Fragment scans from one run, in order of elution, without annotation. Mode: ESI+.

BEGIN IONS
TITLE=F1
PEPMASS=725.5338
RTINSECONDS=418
146.985 48
184.040 11
184.076 32
185.076 11
252.267 11
280.261 10
338.044 11
362.312 13
487.280 9
502.498 11
523.474 13
542.488 100
543.492 43
544.508 15
635.464 10
666.479 84
667.474 14
668.487 32
END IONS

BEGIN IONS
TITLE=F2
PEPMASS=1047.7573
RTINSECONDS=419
104.112 27
184.076 60
185.077 6
341.303 7
366.134 6
487.274 6
506.362 13
524.372 100
525.370 30
526.384 7
543.494 6
547.345 7
682.448 6
725.547 15
726.561 7
942.643 6
1044.631 6
1047.747 44
END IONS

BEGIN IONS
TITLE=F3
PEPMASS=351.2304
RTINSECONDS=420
83.096 4
86.102 5
184.075 100
185.081 9
212.260 4
256.267 4
264.270 38
265.273 10
331.262 8
351.232 17
END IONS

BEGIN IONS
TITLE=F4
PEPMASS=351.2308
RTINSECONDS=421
83.091 4
85.108 5
113.133 5
125.002 10
158.064 5
184.075 100
264.199 5
264.228 4
264.270 46
265.267 4
305.127 5
343.287 7
343.789 8
351.232 62
END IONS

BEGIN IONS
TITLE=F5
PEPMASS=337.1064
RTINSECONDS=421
88.041 6
97.071 8
97.099 9
121.106 6
135.015 11
172.050 8
184.077 8
264.262 8
319.169 6
321.314 6
337.107 100
END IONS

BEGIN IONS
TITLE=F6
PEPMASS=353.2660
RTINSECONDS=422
85.101 6
125.006 9
184.076 100
185.076 5
209.210 4
239.236 6
256.267 6
264.271 75
265.273 14
266.281 5
353.267 53
END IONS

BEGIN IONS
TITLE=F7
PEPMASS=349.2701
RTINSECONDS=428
79.058 6
109.082 7
125.002 6
184.075 62
198.967 5
256.256 6
259.165 5
264.273 34
287.158 6
288.237 6
344.777 6
349.272 100
END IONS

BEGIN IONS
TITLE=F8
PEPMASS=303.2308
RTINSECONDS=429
119.088 6
149.087 4
175.015 5
179.101 6
184.076 6
197.123 5
203.186 7
223.172 4
249.183 5
260.060 5
303.230 100
END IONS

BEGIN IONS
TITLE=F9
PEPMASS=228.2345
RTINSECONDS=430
84.085 12
95.088 5
141.987 3
148.084 4
149.073 4
155.975 5
178.191 4
210.227 5
211.232 4
214.080 3
228.233 100
END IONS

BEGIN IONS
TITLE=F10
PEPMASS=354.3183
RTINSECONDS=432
85.105 4
86.092 5
90.972 6
114.084 5
125.002 9
125.099 4
184.076 100
185.081 5
247.224 6
264.223 5
264.270 70
265.276 14
272.883 5
END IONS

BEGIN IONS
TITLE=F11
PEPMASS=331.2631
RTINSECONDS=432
105.074 8
123.122 14
124.130 10
125.136 10
131.087 15
159.119 14
163.154 8
173.134 10
175.150 12
188.151 9
195.107 8
195.140 12
217.202 7
235.172 10
237.189 9
312.319 10
313.250 11
331.266 100
END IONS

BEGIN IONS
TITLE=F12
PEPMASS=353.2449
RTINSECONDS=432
86.102 5
97.108 5
109.101 4
121.073 5
125.002 7
184.074 100
185.080 14
189.059 5
264.239 6
264.271 64
265.249 7
265.272 12
294.239 5
332.306 6
343.298 8
END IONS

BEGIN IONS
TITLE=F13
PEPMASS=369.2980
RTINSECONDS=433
91.060 5
95.090 6
103.090 6
149.136 9
161.136 5
176.149 6
184.074 10
190.960 6
219.212 6
240.036 6
263.266 7
264.269 5
267.255 5
290.290 6
314.310 6
352.362 5
362.271 5
369.298 100
END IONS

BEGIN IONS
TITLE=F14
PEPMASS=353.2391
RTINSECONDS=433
184.077 100
185.079 11
256.268 13
264.271 59
265.277 27
266.274 5
267.280 6
308.249 4
343.291 8
END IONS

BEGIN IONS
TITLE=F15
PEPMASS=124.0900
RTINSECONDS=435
115.966 3
124.091 100
END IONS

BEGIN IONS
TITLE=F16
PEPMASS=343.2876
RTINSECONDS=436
86.100 6
135.116 9
137.060 6
165.174 8
184.076 100
185.074 6
187.149 7
221.224 7
222.154 7
264.211 10
264.268 52
280.057 7
282.119 6
284.917 5
285.071 8
287.113 6
298.271 9
340.134 7
END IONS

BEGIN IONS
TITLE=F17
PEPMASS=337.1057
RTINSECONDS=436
172.950 7
184.073 6
215.069 9
218.870 5
237.144 9
239.065 7
266.286 10
326.231 7
331.145 5
331.233 6
335.110 6
335.198 8
335.304 11
337.101 100
END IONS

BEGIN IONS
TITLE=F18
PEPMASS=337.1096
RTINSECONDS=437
108.932 100
114.094 53
235.134 62
303.216 53
319.202 53
335.313 66
END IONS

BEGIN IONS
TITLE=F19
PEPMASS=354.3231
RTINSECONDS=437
79.026 7
79.060 7
80.953 11
96.070 7
99.119 8
113.079 7
121.072 7
125.007 22
161.140 8
184.075 100
219.020 8
264.228 13
264.267 55
265.277 26
297.293 8
313.216 9
331.308 18
332.288 10
END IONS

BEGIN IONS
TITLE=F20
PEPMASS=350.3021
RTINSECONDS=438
82.076 7
88.078 7
125.004 17
127.152 5
184.076 100
185.070 4
204.886 5
240.847 4
257.276 5
264.271 56
265.020 5
265.276 12
330.120 6
343.298 8
348.329 4
350.307 18
END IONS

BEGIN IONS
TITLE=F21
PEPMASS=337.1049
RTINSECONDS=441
177.983 7
184.069 8
197.154 8
256.903 8
335.141 7
337.106 100
END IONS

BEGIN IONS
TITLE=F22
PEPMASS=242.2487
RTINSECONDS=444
85.103 10
98.100 7
105.052 9
148.091 5
159.969 7
162.158 5
184.966 8
242.252 100
END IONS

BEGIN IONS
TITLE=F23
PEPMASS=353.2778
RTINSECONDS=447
81.080 5
85.108 12
91.063 5
97.104 6
160.088 5
184.076 100
185.078 27
201.163 6
248.248 9
256.252 5
264.117 7
264.269 57
265.246 7
265.271 8
266.248 5
343.293 23
351.208 7
351.281 14
END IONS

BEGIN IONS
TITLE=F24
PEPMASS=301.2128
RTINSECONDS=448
94.079 5
110.106 6
121.102 4
124.123 5
129.091 5
142.169 6
257.253 5
258.252 62
259.262 9
276.173 5
276.260 24
277.268 5
282.726 4
299.152 4
299.197 4
299.281 9
299.366 4
301.214 100
END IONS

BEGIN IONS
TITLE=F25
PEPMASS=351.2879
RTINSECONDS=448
81.075 2
95.095 2
125.004 6
184.053 2
184.077 33
185.076 2
235.082 2
256.261 2
264.268 15
265.271 3
269.108 3
287.726 2
300.157 2
331.300 2
349.165 2
349.191 2
349.244 3
351.289 100
END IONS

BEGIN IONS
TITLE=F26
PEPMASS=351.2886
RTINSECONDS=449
81.076 6
82.074 4
86.103 7
95.068 6
125.005 12
184.076 100
185.074 15
207.102 6
236.237 6
256.266 5
264.271 71
265.273 6
266.284 8
275.285 4
287.172 5
335.162 4
343.292 7
351.292 52
END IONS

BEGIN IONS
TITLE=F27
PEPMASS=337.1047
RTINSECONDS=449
109.108 7
124.998 6
190.126 6
211.174 7
245.067 7
261.081 5
267.162 9
278.171 8
300.812 7
313.211 6
331.217 7
332.210 5
335.159 11
335.226 10
335.262 7
337.105 100
END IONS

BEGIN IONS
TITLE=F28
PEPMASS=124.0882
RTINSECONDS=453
83.061 6
84.967 7
115.967 4
116.950 5
124.090 100
END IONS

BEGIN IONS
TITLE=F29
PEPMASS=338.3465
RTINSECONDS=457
97.066 88
107.093 70
154.124 100
162.104 51
188.109 73
193.910 79
199.062 64
215.104 91
241.888 64
280.119 94
281.307 48
303.225 48
316.127 51
321.144 100
338.346 70
END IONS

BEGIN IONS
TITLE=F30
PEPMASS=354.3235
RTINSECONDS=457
77.012 4
85.107 5
90.983 5
125.003 14
167.113 4
170.161 4
184.077 100
186.082 6
247.212 5
255.870 5
264.226 5
264.270 42
265.255 6
265.278 10
313.290 11
318.939 5
331.309 7
332.316 4
END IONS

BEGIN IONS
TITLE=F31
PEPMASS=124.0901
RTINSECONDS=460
83.065 8
104.061 9
115.968 4
116.977 12
124.090 100
END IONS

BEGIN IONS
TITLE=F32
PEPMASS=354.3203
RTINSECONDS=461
85.108 10
95.020 5
107.057 5
117.076 16
125.005 9
131.096 6
150.991 8
181.157 6
184.076 100
185.085 6
224.173 5
264.092 7
264.268 49
264.959 5
265.270 18
310.142 7
313.291 7
331.308 7
END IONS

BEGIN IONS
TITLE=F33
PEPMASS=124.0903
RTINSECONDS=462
115.973 5
116.975 10
120.972 9
124.090 100
END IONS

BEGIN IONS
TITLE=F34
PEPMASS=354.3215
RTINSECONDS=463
85.107 11
86.100 7
97.110 7
131.091 5
137.137 7
157.123 7
184.075 100
185.079 9
236.235 7
264.269 58
265.270 14
308.905 6
313.293 8
319.189 8
331.279 7
331.307 14
343.283 6
352.305 5
END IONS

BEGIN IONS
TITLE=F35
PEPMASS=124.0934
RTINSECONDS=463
82.073 3
116.960 4
124.091 100
END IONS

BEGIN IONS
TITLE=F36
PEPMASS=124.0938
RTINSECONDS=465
90.951 5
115.969 5
124.092 100
END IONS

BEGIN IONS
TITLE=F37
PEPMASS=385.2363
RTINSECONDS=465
109.103 5
109.147 8
111.121 5
113.119 7
135.120 9
214.176 6
282.173 5
293.284 6
299.013 6
314.192 6
316.241 7
324.328 7
338.340 12
351.250 6
362.265 9
367.279 6
383.268 10
385.235 100
END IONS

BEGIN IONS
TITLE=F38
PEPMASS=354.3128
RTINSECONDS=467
146.109 7
147.050 7
167.181 7
184.074 100
185.080 9
211.151 7
219.018 9
236.248 9
263.907 6
264.222 7
264.269 61
265.271 22
268.240 9
321.042 8
330.960 7
331.302 22
343.275 12
349.321 10
END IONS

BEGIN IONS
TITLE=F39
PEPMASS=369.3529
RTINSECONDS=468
97.106 9
105.074 16
109.106 14
119.088 12
133.106 10
135.120 13
147.114 13
159.120 8
161.134 24
173.141 12
193.199 12
229.095 10
243.203 10
243.226 9
287.274 11
351.069 9
367.336 100
369.356 88
END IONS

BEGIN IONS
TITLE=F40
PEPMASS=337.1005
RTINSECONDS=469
94.077 8
95.090 12
107.054 8
111.026 5
118.089 9
133.107 7
142.122 5
167.145 6
181.030 9
211.194 7
219.025 6
263.167 9
275.254 7
278.240 5
307.905 5
335.175 6
337.104 100
END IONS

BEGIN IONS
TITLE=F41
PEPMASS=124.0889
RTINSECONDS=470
83.063 8
116.977 6
124.090 100
END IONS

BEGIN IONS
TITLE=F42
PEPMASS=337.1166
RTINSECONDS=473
87.057 48
123.051 61
196.173 100
200.958 88
223.141 67
233.895 58
272.873 55
335.325 64
END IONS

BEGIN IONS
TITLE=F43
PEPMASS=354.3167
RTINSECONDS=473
117.076 23
140.087 7
184.078 100
185.079 16
218.905 7
226.949 7
256.267 18
264.268 42
265.275 34
268.161 7
284.848 7
288.093 7
298.293 9
331.303 41
332.928 7
343.278 8
344.300 11
354.318 17
END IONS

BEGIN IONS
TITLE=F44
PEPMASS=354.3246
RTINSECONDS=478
75.032 8
86.100 17
110.065 8
124.123 7
184.075 100
205.162 7
230.146 11
239.240 7
257.267 10
264.273 44
265.273 15
266.293 7
308.886 8
313.300 7
331.276 7
331.309 22
338.302 7
354.325 11
END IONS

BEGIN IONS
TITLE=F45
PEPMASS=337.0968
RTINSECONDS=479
130.063 73
133.987 100
234.899 52
292.948 52
302.137 85
335.152 48
END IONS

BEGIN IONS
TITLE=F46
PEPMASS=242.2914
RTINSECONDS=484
90.978 54
106.069 58
107.966 68
184.892 100
201.979 40
206.033 66
228.149 66
END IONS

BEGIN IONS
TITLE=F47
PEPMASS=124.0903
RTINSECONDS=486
82.073 5
83.067 7
101.072 4
116.976 6
124.091 100
END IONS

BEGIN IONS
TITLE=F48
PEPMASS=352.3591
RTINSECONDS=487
77.011 4
83.088 5
99.067 7
117.078 5
123.046 7
184.075 100
185.083 11
203.184 5
264.272 85
265.270 5
267.135 4
284.821 5
313.298 6
331.312 24
332.287 6
343.783 8
349.317 11
352.359 32
END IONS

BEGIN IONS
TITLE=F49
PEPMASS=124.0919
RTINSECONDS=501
83.067 9
84.061 3
116.962 2
124.092 100
END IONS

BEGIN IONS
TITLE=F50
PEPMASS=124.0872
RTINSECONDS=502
83.063 6
101.952 2
115.973 2
116.979 2
124.090 100
END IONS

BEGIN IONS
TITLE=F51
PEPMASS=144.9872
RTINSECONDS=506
104.000 7
121.970 100
131.969 11
144.985 33
END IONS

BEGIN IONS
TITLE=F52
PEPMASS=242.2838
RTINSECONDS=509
82.950 7
177.168 11
184.892 14
197.035 6
203.060 7
210.113 7
242.287 100
END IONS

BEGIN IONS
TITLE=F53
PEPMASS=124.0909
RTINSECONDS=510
84.051 2
116.977 1
124.091 100
END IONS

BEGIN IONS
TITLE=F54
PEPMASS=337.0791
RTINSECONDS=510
80.952 64
83.088 45
85.105 38
97.105 100
107.970 53
127.117 36
153.011 49
198.882 57
209.131 62
219.215 34
234.119 43
265.164 43
290.871 64
303.276 36
321.326 66
END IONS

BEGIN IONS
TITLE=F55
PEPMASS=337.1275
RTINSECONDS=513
151.019 54
157.115 57
169.033 100
249.180 57
252.868 69
295.062 77
308.883 66
321.285 89
334.659 74
END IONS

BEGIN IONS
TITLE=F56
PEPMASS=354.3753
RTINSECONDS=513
123.120 10
138.052 9
145.101 6
180.041 6
184.075 45
216.924 7
220.169 6
224.177 7
238.911 6
243.157 6
264.272 30
284.032 7
284.293 17
310.316 8
331.322 9
332.303 6
343.273 8
354.380 100
END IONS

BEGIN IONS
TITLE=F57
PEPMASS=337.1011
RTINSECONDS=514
100.082 82
151.153 74
184.888 59
190.895 85
238.882 70
276.186 63
306.904 59
335.091 100
END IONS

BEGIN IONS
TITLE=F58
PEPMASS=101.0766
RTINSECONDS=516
83.089 9
90.951 11
101.075 100
END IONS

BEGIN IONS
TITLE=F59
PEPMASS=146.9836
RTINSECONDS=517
123.968 100
124.979 8
130.096 4
133.964 10
END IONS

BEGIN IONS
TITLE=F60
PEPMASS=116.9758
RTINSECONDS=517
74.944 45
88.082 28
92.953 100
102.944 23
104.958 27
116.974 86
END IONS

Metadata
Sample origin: Homo sapiens
Acquired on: impact
Study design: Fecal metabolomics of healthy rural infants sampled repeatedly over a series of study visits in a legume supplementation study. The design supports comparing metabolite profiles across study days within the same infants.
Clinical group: healthy
Material: feces
Time: day 2
Method: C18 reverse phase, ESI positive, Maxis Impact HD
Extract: ethanol-water (9:1)
Dataset: Malawi Legume Study
